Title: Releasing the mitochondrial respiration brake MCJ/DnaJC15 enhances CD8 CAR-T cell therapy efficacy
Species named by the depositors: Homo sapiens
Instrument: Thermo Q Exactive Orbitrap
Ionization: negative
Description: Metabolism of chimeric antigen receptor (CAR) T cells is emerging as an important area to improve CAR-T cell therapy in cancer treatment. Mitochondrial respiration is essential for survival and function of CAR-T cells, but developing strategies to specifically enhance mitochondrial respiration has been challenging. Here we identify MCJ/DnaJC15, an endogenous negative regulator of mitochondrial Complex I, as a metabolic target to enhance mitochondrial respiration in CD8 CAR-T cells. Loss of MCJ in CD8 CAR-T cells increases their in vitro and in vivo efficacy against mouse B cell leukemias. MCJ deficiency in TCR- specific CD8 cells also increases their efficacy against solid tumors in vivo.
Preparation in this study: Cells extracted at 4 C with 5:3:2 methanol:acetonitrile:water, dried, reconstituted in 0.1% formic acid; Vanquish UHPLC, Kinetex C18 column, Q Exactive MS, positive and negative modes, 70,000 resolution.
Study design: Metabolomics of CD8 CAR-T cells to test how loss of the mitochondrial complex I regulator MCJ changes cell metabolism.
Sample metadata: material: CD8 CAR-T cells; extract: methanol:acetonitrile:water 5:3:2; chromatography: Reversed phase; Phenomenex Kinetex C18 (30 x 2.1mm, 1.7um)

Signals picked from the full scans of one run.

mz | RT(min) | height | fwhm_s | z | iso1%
148.060 | 0.05 | 1.1e3 | 4 | - | -
258.818 | 0.06 | 1.7e3 | 8 | - | -
171.946 | 0.06 | 2.0e3 | 8 | - | -
284.268 | 0.06 | 1.7e3 | 9 | - | -
156.943 | 0.06 | 1.6e3 | 4 | - | -
213.149 | 0.06 | 1.5e3 | 7 | - | -
130.040 | 0.06 | 1.4e3 | 4 | - | -
190.848 | 0.06 | 1.3e3 | 5 | - | -
250.867 | 0.06 | 1.2e3 | 5 | - | -
138.030 | 0.06 | 1.2e3 | 3 | - | -
155.886 | 0.07 | 2.6e3 | 8 | - | -
69.033 | 0.08 | 1.7e3 | 4 | - | -
340.796 | 0.08 | 1.5e3 | 8 | - | -
105.044 | 0.08 | 1.3e3 | 7 | - | -
302.963 | 0.08 | 1.0e3 | 7 | - | -
111.029 | 0.09 | 1.2e3 | 6 | - | -
211.134 | 0.09 | 1.2e3 | 6 | - | -
100.998 | 0.09 | 1.2e3 | 7 | - | -
68.997 | 0.10 | 1.3e3 | 7 | - | -
162.896 | 0.11 | 1.4e3 | 7 | - | -
138.895 | 0.11 | 1.3e3 | 5 | - | -
117.946 | 0.11 | 1.2e3 | 9 | - | -
73.039 | 0.11 | 1.1e3 | 6 | - | -
127.050 | 0.12 | 3.0e3 | 4 | - | -
85.998 | 0.12 | 1.4e3 | 7 | - | -
131.089 | 0.12 | 1.3e3 | 6 | - | -
196.885 | 0.12 | 1.1e3 | 4 | - | -
102.932 | 0.12 | 2.1e3 | 6 | - | -
130.058 | 0.12 | 1.4e3 | 5 | - | -
177.888 | 0.12 | 1.1e3 | 4 | - | -
264.821 | 0.12 | 1.0e3 | 2 | - | -
102.955 | 0.12 | 1.0e3 | 3 | - | -
237.971 | 0.13 | 1.9e3 | 4 | - | -
101.034 | 0.13 | 1.6e3 | 7 | - | -
125.928 | 0.13 | 1.4e3 | 8 | - | -
146.922 | 0.13 | 1.2e3 | 4 | - | -
149.023 | 0.13 | 1.1e3 | 3 | - | -
203.022 | 0.14 | 1.7e3 | 3 | - | -
101.923 | 0.14 | 1.5e3 | 5 | - | -
185.081 | 0.14 | 1.2e3 | 5 | - | -
